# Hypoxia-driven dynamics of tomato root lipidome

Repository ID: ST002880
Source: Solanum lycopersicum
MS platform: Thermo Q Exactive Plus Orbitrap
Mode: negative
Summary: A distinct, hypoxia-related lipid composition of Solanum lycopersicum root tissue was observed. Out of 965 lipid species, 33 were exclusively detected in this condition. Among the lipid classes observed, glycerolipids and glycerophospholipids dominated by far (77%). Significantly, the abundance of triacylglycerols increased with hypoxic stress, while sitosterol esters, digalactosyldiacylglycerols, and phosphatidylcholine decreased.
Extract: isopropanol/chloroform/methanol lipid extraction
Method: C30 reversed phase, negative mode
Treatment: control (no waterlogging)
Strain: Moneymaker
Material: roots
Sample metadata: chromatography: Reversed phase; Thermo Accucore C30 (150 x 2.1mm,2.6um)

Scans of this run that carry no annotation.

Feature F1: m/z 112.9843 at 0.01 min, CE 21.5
m/z, 相対強度
68.9943, 100
112.9842, 9

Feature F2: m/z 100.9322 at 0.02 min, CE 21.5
m/z, 相対強度
57.0330, 1
98.1267, 1
100.9321, 100

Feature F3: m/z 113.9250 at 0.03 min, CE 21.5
m/z, 相対強度
68.9943, 100
69.8855, 4
69.9976, 84
113.9248, 18

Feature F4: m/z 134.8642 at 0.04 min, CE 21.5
m/z, 相対強度
70.4660, 1
134.8641, 100

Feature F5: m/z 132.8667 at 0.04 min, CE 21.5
m/z, 相対強度
70.0361, 1
70.0404, 1
115.9196, 1
132.8666, 100

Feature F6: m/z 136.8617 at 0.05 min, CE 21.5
m/z, 相対強度
92.9186, 2
93.0331, 1
136.8616, 100

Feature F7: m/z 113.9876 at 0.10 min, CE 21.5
m/z, 相対強度
63.0041, 4
68.9942, 100
69.9976, 67
97.9298, 5
113.9875, 14

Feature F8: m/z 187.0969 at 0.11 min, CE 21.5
m/z, 相対強度
66.0540, 3
99.9244, 9
100.9321, 5
115.9192, 9
116.9270, 5
125.0959, 53
125.8720, 13
141.8673, 17
142.8643, 4
142.8975, 14
143.8979, 18
157.8625, 4
158.8926, 18
159.8802, 4
159.8925, 24
169.0861, 4
187.0969, 100

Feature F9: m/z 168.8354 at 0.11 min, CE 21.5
m/z, 相対強度
69.0334, 2
97.0643, 3
124.8839, 3
125.0959, 30
130.8629, 2
141.0908, 3
155.1246, 2
168.8353, 100

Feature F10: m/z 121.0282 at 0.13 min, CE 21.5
m/z, 相対強度
94.0288, 6
97.9654, 5
112.8986, 4
121.0283, 100

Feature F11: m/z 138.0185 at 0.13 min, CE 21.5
m/z, 相対強度
93.9991, 4
97.8669, 5
108.0204, 12
118.9226, 4
138.0186, 100

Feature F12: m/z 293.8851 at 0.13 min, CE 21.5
m/z, 相対強度
95.0948, 5
112.9843, 100
128.1486, 5
141.8916, 19
159.8984, 6
203.8886, 14
221.1537, 24
222.1583, 8
235.8789, 18
236.1057, 46
237.1081, 6
267.7634, 5

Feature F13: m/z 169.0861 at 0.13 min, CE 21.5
m/z, 相対強度
71.0485, 10
125.0596, 11
125.0958, 100
128.1154, 7
134.8644, 16
134.8935, 12
150.0603, 7
169.0864, 30

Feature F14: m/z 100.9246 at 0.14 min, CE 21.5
m/z, 相対強度
69.9906, 6
69.9949, 6
100.9245, 100

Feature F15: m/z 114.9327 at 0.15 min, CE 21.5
m/z, 相対強度
62.8858, 3
68.9942, 19
71.0486, 4
97.9297, 8
99.9244, 63
114.9328, 100

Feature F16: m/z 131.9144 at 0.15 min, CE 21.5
m/z, 相対強度
65.0210, 2
99.9245, 18
100.9323, 5
115.9194, 100

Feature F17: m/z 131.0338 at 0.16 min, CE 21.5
m/z, 相対強度
52.9184, 12
52.9714, 14
58.0455, 13
85.0641, 35
87.0434, 75
99.9245, 84
113.9250, 100
131.0339, 33

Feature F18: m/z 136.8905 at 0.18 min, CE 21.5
m/z, 相対強度
93.0331, 13
93.0446, 4
102.8787, 3
136.8906, 100

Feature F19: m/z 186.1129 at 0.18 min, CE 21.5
m/z, 相対強度
57.9742, 7
92.9259, 4
99.9243, 7
116.9266, 6
125.0959, 75
128.9354, 5
139.8881, 7
142.8969, 10
158.8922, 22
186.1128, 100

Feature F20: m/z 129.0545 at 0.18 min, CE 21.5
m/z, 相対強度
84.9837, 100
85.0280, 20
99.9245, 38
101.0229, 10
129.0539, 12

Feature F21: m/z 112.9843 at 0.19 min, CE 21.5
m/z, 相対強度
68.9943, 100
112.9843, 10

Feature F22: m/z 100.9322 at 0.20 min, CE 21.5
m/z, 相対強度
70.9202, 2
100.9322, 100

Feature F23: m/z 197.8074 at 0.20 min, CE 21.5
m/z, 相対強度
61.9869, 3
74.0910, 1
100.9424, 1
101.9967, 1
103.9187, 1
103.9754, 1
112.9838, 1
123.9006, 1
153.8989, 1
160.8411, 9
162.8381, 21
197.8074, 100

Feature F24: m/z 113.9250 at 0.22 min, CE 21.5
m/z, 相対強度
68.9942, 24
69.9976, 21
89.8672, 1
97.9299, 12
113.9249, 100

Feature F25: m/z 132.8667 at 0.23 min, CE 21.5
m/z, 相対強度
100.9322, 6
115.9194, 100
116.9194, 3
132.8666, 9

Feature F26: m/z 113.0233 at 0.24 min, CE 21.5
m/z, 相対強度
68.9943, 100

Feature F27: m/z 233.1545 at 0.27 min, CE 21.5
m/z, 相対強度
53.9363, 1
70.9540, 6
83.0488, 2
112.9839, 1
139.8943, 2
186.9450, 2
188.9411, 2
189.7978, 1
233.1543, 100

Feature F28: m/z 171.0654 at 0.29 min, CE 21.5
m/z, 相対強度
97.9298, 19
112.8505, 12
113.9250, 32
115.9193, 23
118.9894, 11
126.8795, 28
127.0751, 100
134.8934, 30
135.8936, 18
136.8905, 36
171.0658, 55

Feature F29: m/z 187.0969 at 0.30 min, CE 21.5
m/z, 相対強度
58.9781, 2
67.0935, 3
89.0375, 2
90.0037, 2
99.9244, 8
113.9251, 8
115.9015, 3
115.9192, 6
116.0353, 2
116.9271, 6
125.0958, 45
126.0989, 3
141.8664, 3
141.9702, 2
142.8967, 6
142.9129, 4
143.8980, 5
158.8923, 8
159.8930, 10
162.1204, 3
187.0969, 100

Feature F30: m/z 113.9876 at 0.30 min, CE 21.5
m/z, 相対強度
68.9942, 100
69.9976, 89
97.9299, 76
113.9875, 19
